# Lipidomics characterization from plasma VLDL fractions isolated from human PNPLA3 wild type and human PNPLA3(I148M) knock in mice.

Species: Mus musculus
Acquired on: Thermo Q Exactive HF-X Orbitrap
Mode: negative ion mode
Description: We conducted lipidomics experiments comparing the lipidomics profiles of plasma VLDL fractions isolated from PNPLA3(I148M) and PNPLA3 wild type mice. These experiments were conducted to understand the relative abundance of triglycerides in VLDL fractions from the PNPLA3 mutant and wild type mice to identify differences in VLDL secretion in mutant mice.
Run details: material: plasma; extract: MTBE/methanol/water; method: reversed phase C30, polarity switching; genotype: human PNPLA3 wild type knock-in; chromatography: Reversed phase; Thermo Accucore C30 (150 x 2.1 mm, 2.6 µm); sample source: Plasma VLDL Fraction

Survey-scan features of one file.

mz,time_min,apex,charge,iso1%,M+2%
735.585,11.27,7.0e4,-,-,-
836.547,11.28,1.7e5,1,62,-
848.547,11.28,1.7e5,-,-,-
226.966,11.28,1.3e5,-,-,-
346.997,11.28,8.1e4,-,-,-
280.090,11.28,7.7e4,-,-,-
224.908,11.30,1.3e5,-,-,-
372.127,11.30,8.9e4,-,-,-
492.856,11.30,7.7e4,-,-,-
287.069,11.31,9.2e4,-,-,-
362.876,11.31,6.9e4,-,-,-
249.964,11.34,1.2e5,-,-,-
514.922,11.34,9.3e4,-,-,-
610.843,11.34,9.1e4,-,-,-
300.081,11.34,8.3e4,-,-,-
369.103,11.36,9.8e4,-,-,-
918.551,11.36,8.2e4,-,-,-
248.937,11.37,1.5e5,-,-,-
778.570,11.37,1.4e5,1,69,-
536.864,11.37,1.2e5,-,-,-
248.831,11.37,1.0e5,-,-,-
576.882,11.37,7.3e4,-,-,-
243.060,11.38,9.3e4,-,-,-
456.898,11.38,7.8e4,-,-,-
248.730,11.40,1.2e5,-,-,-
534.932,11.40,9.0e4,-,-,-
237.076,11.40,8.4e4,-,-,-
242.176,11.40,8.3e4,-,-,-
484.955,11.41,1.1e5,-,-,-
735.584,11.41,7.8e4,-,-,-
250.160,11.41,7.4e4,-,-,-
247.795,11.41,6.8e4,-,-,-
507.208,11.43,7.9e4,-,-,-
452.923,11.44,1.1e5,-,-,-
304.914,11.46,7.1e4,-,-,-
350.867,11.47,2.4e5,-,-,-
763.562,11.47,1.3e5,1,58,-
232.932,11.47,1.2e5,-,-,-
386.130,11.47,7.7e4,-,-,-
562.874,11.49,1.6e5,-,-,-
550.880,11.49,1.2e5,-,-,-
396.891,11.49,7.8e4,-,-,-
925.507,11.50,1.2e5,-,-,-
455.152,11.50,9.7e4,-,-,-
212.965,11.50,8.9e4,-,-,-
314.909,11.52,1.3e5,-,-,-
262.990,11.52,9.7e4,-,-,-
500.906,11.53,6.7e4,-,-,-
249.117,11.55,1.2e5,-,-,-
756.945,11.55,8.7e4,-,-,-
294.954,11.55,8.6e4,-,-,-
358.087,11.55,8.2e4,-,-,-
726.647,11.56,8.1e4,-,-,-
576.882,11.56,7.4e4,-,-,-
357.064,11.58,1.5e5,-,-,-
287.098,11.58,9.3e4,-,-,-
414.125,11.58,8.2e4,-,-,-
814.602,11.58,7.6e4,-,-,-
358.899,11.59,2.7e5,-,-,-
616.871,11.59,1.0e5,-,-,-
951.523,11.60,1.0e5,-,-,-
456.898,11.60,6.8e4,-,-,-
231.048,11.62,8.4e4,-,-,-
315.082,11.62,8.0e4,-,-,-
278.111,11.63,7.5e4,-,-,-
248.937,11.65,1.6e5,-,-,-
262.990,11.65,9.2e4,-,-,-
443.151,11.66,9.0e4,-,-,-
812.547,11.69,1.8e5,1,64,-
372.127,11.69,7.8e4,-,-,-
640.810,11.71,1.1e5,-,-,-
249.119,11.71,9.5e4,-,-,-
355.087,11.71,9.0e4,-,-,-
280.090,11.71,7.1e4,-,-,-
224.905,11.72,1.4e5,-,-,-
247.795,11.72,9.7e4,-,-,-
403.093,11.72,9.2e4,-,-,-
253.145,11.72,9.1e4,-,-,-
339.904,11.72,7.3e4,-,-,-
602.854,11.75,8.8e4,-,-,-
249.964,11.77,1.3e5,-,-,-
582.909,11.77,1.1e5,-,-,-
876.578,11.78,1.4e5,-,-,-
304.914,11.78,7.5e4,-,-,-
562.874,11.81,1.5e5,-,-,-
624.859,11.81,9.8e4,-,-,-
294.954,11.81,9.1e4,-,-,-
642.807,11.81,9.1e4,-,-,-
838.949,11.82,9.5e4,-,-,-
325.184,11.84,7.5e4,-,-,-
384.948,11.85,8.3e4,-,-,-
839.564,11.85,8.2e4,-,-,-
248.831,11.88,1.1e5,-,-,-
883.535,11.90,2.3e5,1,40,-
311.169,11.90,9.5e4,-,-,-
299.919,11.90,6.9e4,-,-,-
456.898,11.90,6.8e4,-,-,-
353.955,11.91,9.0e4,-,-,-
249.964,11.93,1.2e5,-,-,-
248.949,11.94,2.5e5,-,-,-
237.076,11.94,9.0e4,-,-,-
249.119,11.97,1.1e5,-,-,-
358.899,11.99,2.7e5,-,-,-
339.904,11.99,6.7e4,-,-,-
384.936,12.00,2.8e5,-,-,-
350.868,12.00,2.7e5,-,-,-
314.909,12.00,1.0e5,-,-,-
735.582,12.03,7.0e4,-,-,-
642.807,12.06,1.1e5,-,-,-
362.876,12.06,8.0e4,-,-,-
560.876,12.07,3.1e5,-,-,-
562.875,12.07,1.4e5,-,-,-
396.891,12.07,1.0e5,-,-,-
230.041,12.07,9.2e4,-,-,-
413.091,12.07,8.1e4,-,-,-
248.945,12.09,3.0e5,-,-,-
584.906,12.09,2.3e5,-,-,-
652.829,12.09,1.3e5,-,-,-
640.810,12.09,1.1e5,-,-,-
236.930,12.09,1.1e5,-,-,-
634.881,12.09,8.9e4,-,-,-
231.048,12.09,7.4e4,-,-,-
606.849,12.10,2.8e5,-,-,-
814.562,12.10,2.4e5,-,-,-
654.826,12.10,1.7e5,-,-,-
552.943,12.10,1.2e5,-,-,-
656.823,12.10,1.2e5,-,-,-
540.923,12.10,1.0e5,-,-,-
760.559,12.10,1.0e5,-,-,-
812.629,12.10,8.5e4,-,-,-
600.919,12.10,6.7e4,-,-,-
618.868,12.12,2.3e5,-,-,-
687.544,12.12,2.0e5,-,-,-
536.929,12.12,2.0e5,-,-,-
859.536,12.12,1.8e5,1,56,-
616.871,12.12,1.1e5,-,-,-
590.898,12.12,8.6e4,-,-,-
572.888,12.13,2.9e5,1,24,63
570.890,12.13,2.8e5,-,-,-
987.540,12.13,1.7e5,-,-,-
550.945,12.13,1.1e5,-,-,-
249.214,12.13,1.0e5,-,-,-
576.882,12.13,8.4e4,-,-,-
548.948,12.13,7.6e4,-,-,-
538.926,12.15,2.0e5,-,-,-
534.931,12.15,1.5e5,-,-,-
434.981,12.15,1.5e5,-,-,-
779.642,12.15,1.4e5,-,-,-
248.730,12.15,1.2e5,-,-,-
453.432,12.15,8.5e4,-,-,-
467.447,12.15,8.3e4,-,-,-
699.618,12.15,6.6e4,-,-,-
248.949,12.16,2.3e5,-,-,-
790.541,12.16,2.1e5,1,64,-
212.891,12.16,1.9e5,-,-,-
769.573,12.16,8.5e4,-,-,-
239.129,12.16,7.3e4,-,-,-
815.559,12.18,2.6e5,1,52,-
212.647,12.18,2.3e5,2,23,-
933.575,12.18,1.7e5,1,52,-
794.633,12.18,1.4e5,-,-,-
212.897,12.18,1.3e5,-,-,-
980.520,12.18,1.3e5,-,-,-
455.411,12.18,1.2e5,-,-,-
688.548,12.18,1.1e5,-,-,-
1055.532,12.18,1.0e5,-,-,-
397.369,12.18,9.8e4,-,-,-
1001.562,12.18,8.8e4,-,-,-
964.542,12.18,8.5e4,-,-,-
747.622,12.18,7.5e4,-,-,-
568.892,12.19,2.0e5,-,-,-
883.540,12.19,1.5e5,-,-,-
850.108,12.19,1.2e5,-,-,-
257.126,12.19,8.0e4,-,-,-
219.098,12.19,7.4e4,-,-,-
753.543,12.20,2.1e5,1,53,-
840.533,12.20,1.5e5,1,54,-
844.949,12.20,1.5e5,-,-,-
411.385,12.22,9.2e4,-,-,-
485.958,12.22,7.6e4,-,-,-
280.090,12.22,7.3e4,-,-,-
986.538,12.23,3.1e5,-,-,-
218.078,12.23,1.2e5,-,-,-
249.214,12.23,9.6e4,-,-,-
250.160,12.23,9.5e4,-,-,-
566.893,12.25,1.7e5,-,-,-
1054.525,12.25,1.1e5,-,-,-
732.626,12.25,1.1e5,-,-,-
454.901,12.25,1.1e5,-,-,-
249.117,12.25,9.5e4,-,-,-
262.990,12.25,7.5e4,-,-,-
588.835,12.26,3.1e5,-,-,-
458.895,12.26,3.1e5,-,-,-
494.853,12.26,2.2e5,-,-,-
508.869,12.26,2.0e5,-,-,-
460.892,12.26,1.9e5,-,-,-
553.881,12.26,1.4e5,-,-,-
422.937,12.26,1.4e5,-,-,-
944.564,12.26,1.3e5,1,63,-
474.933,12.26,1.1e5,-,-,-
